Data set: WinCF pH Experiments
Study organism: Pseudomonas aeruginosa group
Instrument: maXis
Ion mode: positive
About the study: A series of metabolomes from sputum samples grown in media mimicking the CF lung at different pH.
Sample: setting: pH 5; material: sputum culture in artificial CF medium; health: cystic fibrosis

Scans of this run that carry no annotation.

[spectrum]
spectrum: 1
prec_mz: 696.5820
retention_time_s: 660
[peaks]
{694.752, 8.1}
{693.696, 10.4}
{665.613, 9.2}
{663.550, 15.9}
{613.575, 9.9}
{608.494, 13.0}
{607.481, 10.8}
{562.678, 11.6}
{562.588, 20.3}
{561.693, 9.9}
{561.586, 27.9}
{560.702, 11.1}
{560.588, 100.0}
{546.188, 10.9}
{511.657, 8.6}
{429.351, 9.0}
{404.320, 9.0}
{354.220, 8.1}
{337.226, 8.1}
{291.273, 12.2}
{283.991, 10.8}
{243.240, 8.5}
{241.177, 10.2}
{166.119, 10.2}
{159.055, 10.9}
{158.995, 9.0}
{118.103, 9.9}
{103.069, 12.3}

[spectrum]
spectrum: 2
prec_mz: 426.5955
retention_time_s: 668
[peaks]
{378.422, 76.8}
{369.372, 94.2}
{223.164, 66.7}
{207.195, 75.3}
{207.092, 59.4}
{200.257, 60.9}
{189.140, 94.2}
{179.159, 62.3}
{172.221, 100.0}
{169.208, 91.3}
{151.039, 62.3}
{149.137, 69.6}
{137.138, 89.8}
{131.060, 87.0}
{123.121, 87.0}
{123.078, 65.2}
{121.139, 73.9}
{112.144, 79.7}
{97.130, 66.7}

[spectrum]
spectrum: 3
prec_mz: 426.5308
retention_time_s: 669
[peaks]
{409.331, 14.3}
{331.052, 13.1}
{273.282, 12.0}
{261.287, 12.0}
{259.319, 22.4}
{258.315, 44.5}
{254.322, 100.0}
{243.240, 18.0}
{243.016, 12.0}
{240.302, 19.4}
{230.271, 14.1}
{227.288, 11.7}
{226.288, 41.7}
{212.258, 13.6}
{203.250, 13.4}
{202.249, 41.2}
{198.251, 67.5}
{186.241, 12.0}
{186.208, 13.4}
{184.236, 24.7}
{176.978, 13.6}
{170.992, 12.0}
{155.128, 13.4}
{152.135, 14.7}
{135.937, 14.7}
{121.005, 13.6}
{109.119, 13.6}
{98.111, 16.4}

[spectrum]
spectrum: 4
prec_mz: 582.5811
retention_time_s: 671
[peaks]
{582.580, 38.2}
{579.539, 16.8}
{579.351, 31.5}
{522.578, 22.6}
{521.581, 18.7}
{520.585, 100.0}
{454.443, 16.8}
{387.238, 20.2}
{387.191, 19.3}
{356.423, 21.4}
{336.297, 22.0}
{311.288, 27.5}
{301.129, 25.7}
{298.306, 16.5}
{296.335, 20.2}
{286.312, 35.8}
{282.321, 16.5}
{277.299, 20.5}
{274.881, 16.2}
{269.297, 17.1}
{264.262, 15.6}
{256.264, 15.9}
{211.094, 16.2}
{208.213, 16.2}
{166.102, 15.6}
{153.057, 19.3}
{133.084, 16.2}
{95.084, 22.9}

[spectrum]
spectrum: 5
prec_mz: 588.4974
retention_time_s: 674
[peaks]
{588.494, 100.0}
{586.602, 38.4}
{586.549, 36.8}
{585.619, 29.5}
{545.492, 27.9}
{526.364, 27.4}
{510.550, 28.4}
{499.499, 28.4}
{463.229, 26.3}
{387.283, 34.7}
{333.270, 26.8}
{332.262, 30.0}
{331.183, 31.6}
{330.247, 31.6}
{315.274, 31.1}
{306.133, 27.9}
{301.152, 25.8}
{293.244, 26.8}
{291.117, 32.1}
{263.115, 26.8}
{258.275, 26.8}
{252.270, 26.8}
{251.166, 31.1}
{180.117, 26.3}
{176.122, 27.4}
{151.148, 26.8}
{134.106, 26.3}
{123.042, 32.1}

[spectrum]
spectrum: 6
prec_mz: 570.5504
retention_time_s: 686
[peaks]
{570.558, 14.2}
{568.557, 15.1}
{567.561, 8.4}
{510.576, 11.1}
{508.563, 8.9}
{465.513, 11.9}
{388.325, 8.5}
{373.245, 9.8}
{349.165, 8.2}
{312.290, 8.7}
{311.295, 100.0}
{302.306, 8.0}
{300.290, 10.7}
{286.309, 8.0}
{284.300, 8.2}
{284.263, 25.1}
{283.328, 9.2}
{283.267, 37.1}
{282.329, 8.2}
{282.274, 13.9}
{257.222, 8.2}
{254.282, 8.8}
{232.096, 10.7}
{228.191, 8.8}
{189.110, 9.5}
{173.141, 8.2}
{133.086, 9.1}
{111.082, 8.0}

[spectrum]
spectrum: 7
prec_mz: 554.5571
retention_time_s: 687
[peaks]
{554.553, 12.4}
{552.601, 6.0}
{551.624, 6.3}
{534.558, 5.5}
{511.564, 7.3}
{510.558, 5.7}
{494.562, 6.4}
{493.545, 9.9}
{492.554, 9.1}
{391.398, 6.2}
{311.295, 7.7}
{284.288, 7.8}
{283.320, 9.3}
{283.280, 7.3}
{282.278, 12.4}
{278.285, 9.4}
{276.230, 5.3}
{272.300, 6.8}
{270.278, 9.9}
{265.269, 22.2}
{264.269, 100.0}
{254.281, 8.4}
{253.269, 7.6}
{252.269, 14.2}
{250.256, 11.3}
{247.243, 8.2}
{214.256, 5.5}
{165.087, 5.7}

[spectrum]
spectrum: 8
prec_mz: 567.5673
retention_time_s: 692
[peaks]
{567.574, 26.5}
{565.621, 24.2}
{565.520, 36.0}
{564.606, 23.0}
{564.517, 42.5}
{548.535, 13.0}
{522.518, 11.4}
{492.502, 16.1}
{464.525, 13.9}
{328.332, 12.2}
{312.326, 22.8}
{312.296, 22.8}
{311.295, 100.0}
{310.350, 11.4}
{300.338, 12.6}
{300.287, 18.8}
{286.314, 12.2}
{284.297, 17.0}
{284.263, 19.5}
{283.268, 11.8}
{282.301, 15.5}
{282.278, 21.3}
{270.317, 12.2}
{265.268, 11.6}
{264.268, 24.8}
{256.254, 17.0}
{227.261, 12.2}
{226.256, 12.2}

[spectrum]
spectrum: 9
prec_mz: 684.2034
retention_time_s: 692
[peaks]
{682.612, 16.8}
{639.990, 15.5}
{616.501, 31.9}
{615.496, 100.0}
{538.597, 15.7}
{527.866, 14.2}
{430.088, 15.5}
{429.090, 17.3}
{419.996, 23.4}
{375.080, 15.0}
{369.365, 15.5}
{361.048, 23.0}
{361.024, 32.1}
{360.023, 15.5}
{359.029, 42.3}
{357.066, 15.0}
{356.072, 19.3}
{355.075, 29.9}
{341.017, 17.9}
{283.287, 17.0}
{239.098, 46.2}
{225.045, 22.4}
{223.065, 18.4}
{209.085, 16.6}
{207.038, 21.7}
{166.098, 17.5}
{149.044, 18.4}
{130.156, 15.9}

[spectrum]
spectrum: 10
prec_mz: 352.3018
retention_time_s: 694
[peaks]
{352.301, 100.0}
{343.839, 5.4}
{312.281, 12.0}
{308.331, 11.5}
{306.084, 13.9}
{285.302, 11.7}
{284.302, 11.3}
{265.163, 13.4}
{253.154, 13.9}
{233.749, 11.3}
{231.200, 12.7}
{213.116, 10.1}
{186.218, 13.1}
{184.975, 8.9}
{164.150, 13.9}
{164.076, 13.9}
{158.963, 14.1}
{135.003, 7.5}
{113.093, 13.1}
{101.041, 15.3}

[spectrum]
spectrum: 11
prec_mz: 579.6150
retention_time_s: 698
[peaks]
{577.556, 26.6}
{577.470, 16.7}
{547.439, 21.6}
{539.394, 17.3}
{522.648, 16.7}
{521.576, 28.5}
{520.578, 57.5}
{519.558, 21.6}
{496.571, 16.2}
{421.349, 15.6}
{392.251, 20.8}
{312.298, 23.0}
{311.292, 86.0}
{308.344, 19.7}
{305.351, 15.1}
{299.309, 31.8}
{298.310, 100.0}
{297.329, 19.5}
{282.315, 45.2}
{282.289, 17.3}
{266.284, 21.4}
{264.272, 32.9}
{262.255, 20.0}
{256.266, 16.4}
{252.273, 21.9}
{162.137, 19.2}
{137.143, 15.3}
{123.117, 15.6}

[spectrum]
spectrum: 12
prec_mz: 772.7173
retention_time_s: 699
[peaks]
{769.669, 8.1}
{758.709, 7.4}
{703.310, 7.9}
{594.573, 7.4}
{575.564, 8.1}
{574.559, 19.8}
{510.566, 8.6}
{495.566, 54.1}
{494.677, 8.3}
{494.568, 100.0}
{492.813, 7.7}
{483.507, 8.6}
{461.379, 9.8}
{405.295, 8.3}
{361.283, 7.8}
{329.323, 7.4}
{309.282, 8.2}
{298.255, 7.8}
{283.087, 7.4}
{264.268, 27.6}
{247.247, 8.1}
{195.002, 7.6}
{191.039, 8.6}
{184.075, 9.9}
{164.009, 9.2}
{139.150, 8.7}
{124.087, 7.2}
{110.080, 8.5}

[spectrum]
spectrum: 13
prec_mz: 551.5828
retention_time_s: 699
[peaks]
{549.574, 17.1}
{549.423, 12.9}
{532.550, 26.4}
{510.560, 27.1}
{502.529, 22.0}
{495.566, 24.1}
{494.570, 40.2}
{493.551, 31.3}
{492.554, 42.9}
{464.531, 15.0}
{315.345, 11.2}
{284.291, 46.9}
{283.178, 11.4}
{282.279, 30.4}
{269.316, 11.4}
{268.301, 16.5}
{265.272, 19.9}
{264.268, 100.0}
{254.284, 56.4}
{254.244, 15.6}
{253.275, 15.9}
{252.273, 14.0}
{251.175, 12.3}
{184.203, 13.5}
{178.180, 11.4}
{162.107, 11.8}
{124.124, 11.2}
{98.094, 11.6}

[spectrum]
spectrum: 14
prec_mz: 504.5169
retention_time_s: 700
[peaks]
{504.511, 100.0}
{502.343, 12.3}
{502.307, 14.5}
{501.430, 11.8}
{490.562, 10.1}
{485.447, 10.1}
{476.532, 15.5}
{459.374, 9.7}
{421.073, 9.7}
{411.321, 9.4}
{398.688, 14.5}
{371.148, 15.0}
{343.226, 12.8}
{337.238, 13.8}
{327.195, 10.6}
{319.198, 14.2}
{291.192, 12.6}
{284.294, 12.8}
{283.282, 10.1}
{268.295, 9.7}
{257.299, 10.1}
{229.033, 16.4}
{203.139, 15.0}
{168.984, 11.6}
{137.108, 9.9}
{126.969, 10.1}
{121.103, 16.7}
{121.061, 13.8}

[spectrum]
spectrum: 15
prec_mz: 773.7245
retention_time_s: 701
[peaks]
{770.680, 6.0}
{719.668, 6.1}
{613.311, 4.9}
{598.005, 5.4}
{593.576, 5.3}
{592.560, 7.4}
{575.560, 5.5}
{574.560, 5.6}
{562.656, 4.8}
{521.461, 6.9}
{510.568, 5.7}
{497.539, 4.8}
{496.573, 12.1}
{495.573, 32.1}
{494.569, 100.0}
{452.897, 5.3}
{446.284, 5.2}
{379.260, 7.0}
{282.275, 4.7}
{264.313, 5.6}
{264.268, 6.2}
{254.270, 5.8}
{253.136, 4.7}
{184.079, 6.1}
{141.030, 4.7}
{124.087, 5.4}
{121.103, 5.4}
{111.120, 5.2}

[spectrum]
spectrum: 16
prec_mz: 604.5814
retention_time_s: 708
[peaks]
{604.579, 100.0}
{602.685, 14.9}
{602.540, 25.1}
{601.604, 18.3}
{590.624, 13.3}
{565.374, 14.1}
{562.523, 12.8}
{555.399, 16.2}
{494.579, 20.9}
{377.261, 13.6}
{346.277, 14.1}
{313.277, 12.8}
{312.328, 15.4}
{310.970, 13.0}
{308.339, 12.0}
{302.303, 12.0}
{281.108, 14.1}
{275.210, 14.6}
{258.282, 12.8}
{255.110, 13.0}
{223.092, 15.1}
{213.117, 16.2}
{211.082, 13.3}
{175.953, 13.0}
{148.986, 16.2}
{140.142, 15.7}
{132.132, 15.7}
{121.109, 16.5}

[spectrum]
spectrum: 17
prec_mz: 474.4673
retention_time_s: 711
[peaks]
{472.506, 58.1}
{472.374, 93.6}
{472.238, 54.8}
{471.483, 64.5}
{471.427, 56.4}
{448.501, 77.4}
{441.261, 51.6}
{431.300, 100.0}
{429.350, 37.1}
{427.310, 79.0}
{411.374, 64.5}
{383.318, 51.6}
{383.232, 82.3}
{374.380, 74.2}
{343.216, 66.1}
{266.192, 64.5}
{227.125, 69.4}
{227.029, 64.5}
{220.969, 43.5}
{219.073, 45.2}
{208.891, 59.7}
{146.868, 91.9}
{142.009, 66.1}
{124.083, 69.4}

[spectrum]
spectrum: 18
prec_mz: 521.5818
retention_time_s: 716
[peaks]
{521.580, 100.0}
{519.553, 25.2}
{519.523, 15.1}
{518.591, 13.6}
{515.184, 13.0}
{507.589, 12.6}
{506.566, 29.8}
{502.504, 19.0}
{497.743, 14.3}
{492.559, 18.4}
{431.229, 13.0}
{393.009, 14.0}
{371.224, 13.8}
{282.314, 45.5}
{271.147, 13.2}
{270.317, 21.1}
{270.277, 16.3}
{269.301, 19.2}
{268.302, 40.5}
{264.268, 12.6}
{256.267, 12.4}
{255.301, 12.8}
{255.139, 15.7}
{254.287, 22.3}
{184.123, 12.8}
{135.003, 13.2}
{125.135, 17.6}
{97.101, 14.9}

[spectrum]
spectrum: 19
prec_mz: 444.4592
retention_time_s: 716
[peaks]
{444.458, 100.0}
{442.402, 29.0}
{441.497, 7.3}
{428.855, 8.7}
{401.300, 11.0}
{400.329, 8.7}
{400.253, 8.7}
{356.217, 7.3}
{354.145, 13.9}
{349.704, 8.1}
{343.226, 7.3}
{343.192, 9.3}
{341.207, 7.7}
{339.381, 10.4}
{332.296, 10.1}
{330.317, 11.8}
{317.177, 7.0}
{309.136, 8.5}
{306.096, 8.7}
{301.126, 9.3}
{280.113, 13.9}
{250.141, 6.8}
{248.988, 7.7}
{245.117, 14.7}
{233.039, 6.2}
{184.976, 12.8}
{118.081, 10.6}
{105.071, 13.1}

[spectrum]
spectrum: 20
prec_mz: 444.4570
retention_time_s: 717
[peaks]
{444.457, 100.0}
{442.406, 16.6}
{441.472, 5.8}
{440.846, 6.1}
{439.761, 8.6}
{438.899, 5.5}
{423.483, 7.1}
{401.347, 7.0}
{399.311, 6.7}
{399.267, 9.0}
{399.184, 6.0}
{397.268, 8.3}
{375.098, 7.6}
{357.253, 6.0}
{355.238, 5.8}
{321.218, 8.2}
{315.116, 10.2}
{291.253, 9.0}
{271.110, 6.7}
{266.762, 9.9}
{247.175, 5.4}
{236.169, 5.5}
{210.225, 7.1}
{175.040, 11.7}
{135.114, 9.9}
{118.090, 6.7}
{108.085, 5.4}
{97.103, 7.9}

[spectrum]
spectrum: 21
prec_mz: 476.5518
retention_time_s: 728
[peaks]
{476.553, 100.0}
{474.550, 10.1}
{473.477, 8.3}
{458.450, 12.9}
{435.251, 10.1}
{434.741, 11.8}
{430.441, 9.4}
{429.897, 11.4}
{429.362, 8.8}
{429.312, 8.8}
{428.369, 11.0}
{390.331, 8.8}
{371.274, 10.1}
{363.380, 10.3}
{357.384, 14.0}
{323.235, 13.6}
{306.311, 9.6}
{277.263, 11.6}
{259.170, 9.2}
{239.268, 9.4}
{216.952, 8.6}
{206.922, 10.5}
{197.105, 9.9}
{181.065, 12.5}
{131.104, 11.2}
{124.103, 27.4}
{111.134, 14.9}
{102.106, 8.8}

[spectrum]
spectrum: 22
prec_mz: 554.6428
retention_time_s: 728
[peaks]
{554.648, 100.0}
{551.725, 14.6}
{551.688, 13.2}
{535.648, 17.0}
{534.630, 17.7}
{511.551, 16.1}
{494.516, 19.3}
{455.335, 16.1}
{363.297, 13.9}
{305.212, 13.4}
{300.365, 18.2}
{298.356, 15.2}
{297.266, 38.6}
{285.340, 13.9}
{283.356, 17.0}
{282.355, 43.4}
{282.324, 15.7}
{257.292, 15.2}
{256.301, 15.0}
{254.315, 22.7}
{238.187, 15.9}
{216.954, 12.5}
{199.027, 14.1}
{167.145, 14.3}
{166.175, 13.9}
{157.078, 13.6}
{123.133, 13.2}
{115.034, 13.6}

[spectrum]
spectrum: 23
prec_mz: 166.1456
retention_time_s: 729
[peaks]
{150.154, 7.9}
{148.134, 6.7}
{139.157, 6.2}
{137.134, 6.0}
{125.140, 7.8}
{125.127, 7.4}
{124.123, 100.0}
{124.056, 6.3}
{122.126, 4.3}
{120.119, 15.3}
{111.112, 6.3}
{109.136, 6.7}
{108.073, 7.3}
{107.093, 13.1}
{106.894, 6.3}
{99.986, 7.5}
{96.087, 8.3}
{95.090, 8.7}

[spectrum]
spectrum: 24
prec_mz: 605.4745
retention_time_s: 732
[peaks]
{605.475, 100.0}
{603.586, 21.7}
{568.572, 16.9}
{536.568, 18.0}
{518.983, 16.0}
{518.429, 17.7}
{495.462, 25.4}
{417.295, 15.7}
{399.067, 18.3}
{384.327, 17.4}
{383.312, 24.0}
{378.218, 16.3}
{377.262, 30.3}
{374.324, 16.0}
{361.306, 19.1}
{355.274, 17.1}
{352.265, 17.1}
{349.264, 17.1}
{333.277, 20.0}
{330.326, 16.0}
{327.249, 29.2}
{318.290, 17.1}
{268.120, 17.4}
{239.241, 16.9}
{212.200, 18.3}
{135.007, 23.4}
{132.099, 17.1}
{124.096, 16.9}

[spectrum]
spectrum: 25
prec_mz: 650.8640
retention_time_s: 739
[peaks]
{650.854, 29.9}
{616.701, 15.6}
{602.467, 13.3}
{592.806, 12.8}
{533.424, 17.1}
{530.490, 17.4}
{520.712, 13.6}
{511.698, 13.9}
{510.682, 12.8}
{493.670, 16.5}
{492.672, 12.8}
{472.212, 15.1}
{471.452, 13.3}
{379.333, 15.6}
{379.294, 15.6}
{350.425, 16.5}
{343.294, 12.8}
{327.333, 12.5}
{310.372, 13.6}
{296.340, 14.2}
{282.344, 28.4}
{274.718, 18.3}
{264.990, 14.5}
{264.328, 100.0}
{264.289, 15.1}
{262.310, 15.1}
{251.071, 12.5}
{198.913, 13.0}

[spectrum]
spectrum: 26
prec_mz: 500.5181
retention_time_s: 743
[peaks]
{500.518, 28.6}
{498.550, 56.2}
{497.551, 100.0}
{497.434, 9.4}
{490.560, 9.4}
{481.567, 11.3}
{479.532, 13.8}
{435.804, 9.1}
{409.470, 9.2}
{310.327, 17.1}
{286.313, 10.3}
{283.326, 26.5}
{282.131, 9.6}
{274.270, 9.2}
{269.329, 11.3}
{269.301, 23.0}
{260.294, 11.8}
{259.288, 11.0}
{256.291, 11.0}
{255.287, 11.2}
{245.259, 9.4}
{244.270, 9.2}
{241.274, 10.5}
{175.047, 10.5}
{158.958, 9.2}
{140.907, 12.7}
{137.126, 10.5}
{113.845, 11.0}

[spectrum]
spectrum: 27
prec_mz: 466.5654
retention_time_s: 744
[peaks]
{466.564, 100.0}
{464.323, 5.0}
{463.313, 5.1}
{463.048, 5.3}
{457.465, 5.1}
{451.418, 4.6}
{449.279, 4.7}
{419.343, 5.2}
{386.393, 4.6}
{382.837, 5.8}
{368.818, 4.9}
{349.214, 5.1}
{289.228, 7.2}
{284.082, 4.6}
{256.305, 7.2}
{250.166, 4.0}
{244.132, 5.1}
{243.285, 7.3}
{242.286, 8.1}
{216.852, 5.8}
{207.136, 4.6}
{198.244, 5.5}
{185.002, 4.2}
{158.982, 4.6}
{144.164, 6.3}
{137.151, 6.0}
{112.133, 5.5}
{97.114, 7.1}

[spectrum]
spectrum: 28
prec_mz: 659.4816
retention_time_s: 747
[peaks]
{657.500, 9.8}
{593.516, 18.7}
{592.500, 18.3}
{591.492, 100.0}
{589.372, 15.1}
{588.526, 14.0}
{572.584, 10.4}
{518.421, 9.3}
{466.477, 9.6}
{446.370, 10.6}
{405.286, 9.6}
{386.374, 10.4}
{373.236, 9.6}
{373.202, 10.2}
{355.278, 10.8}
{342.337, 13.2}
{341.296, 11.0}
{325.248, 12.5}
{291.228, 11.3}
{286.236, 10.4}
{285.258, 14.4}
{205.109, 17.0}
{191.171, 12.7}
{185.181, 9.8}
{158.961, 12.1}
{131.068, 11.5}
{126.083, 10.8}
{108.089, 10.0}

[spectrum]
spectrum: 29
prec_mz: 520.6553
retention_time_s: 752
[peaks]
{520.656, 100.0}
{503.568, 9.8}
{498.283, 11.0}
{495.394, 10.6}
{483.498, 10.5}
{477.480, 12.2}
{473.375, 15.6}
{393.218, 11.3}
{318.143, 10.6}
{312.368, 11.7}
{284.327, 9.4}
{283.325, 10.6}
{282.326, 11.3}
{272.332, 16.0}
{265.302, 18.3}
{264.307, 19.3}
{253.137, 10.1}
{252.292, 10.8}
{249.218, 11.7}
{216.949, 9.2}
{216.223, 9.9}
{212.269, 10.5}
{181.089, 9.4}
{166.128, 10.6}
{146.083, 9.0}
{121.006, 9.8}
{99.016, 9.4}
{97.112, 9.4}

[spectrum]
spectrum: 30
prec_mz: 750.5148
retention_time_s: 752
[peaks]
{747.679, 12.5}
{712.488, 34.5}
{711.487, 41.6}
{710.486, 32.2}
{709.482, 100.0}
{618.596, 7.3}
{617.593, 18.1}
{604.113, 10.4}
{603.610, 7.3}
{602.687, 7.9}
{577.606, 7.5}
{538.688, 13.0}
{494.783, 13.5}
{479.763, 8.4}
{466.557, 22.1}
{367.311, 8.0}
{329.291, 7.5}
{313.325, 10.3}
{308.369, 7.3}
{287.355, 7.7}
{286.224, 7.5}
{264.307, 9.9}
{230.291, 8.9}
{209.184, 7.3}
{197.104, 7.9}
{184.099, 12.9}
{124.105, 8.1}
{120.982, 8.0}
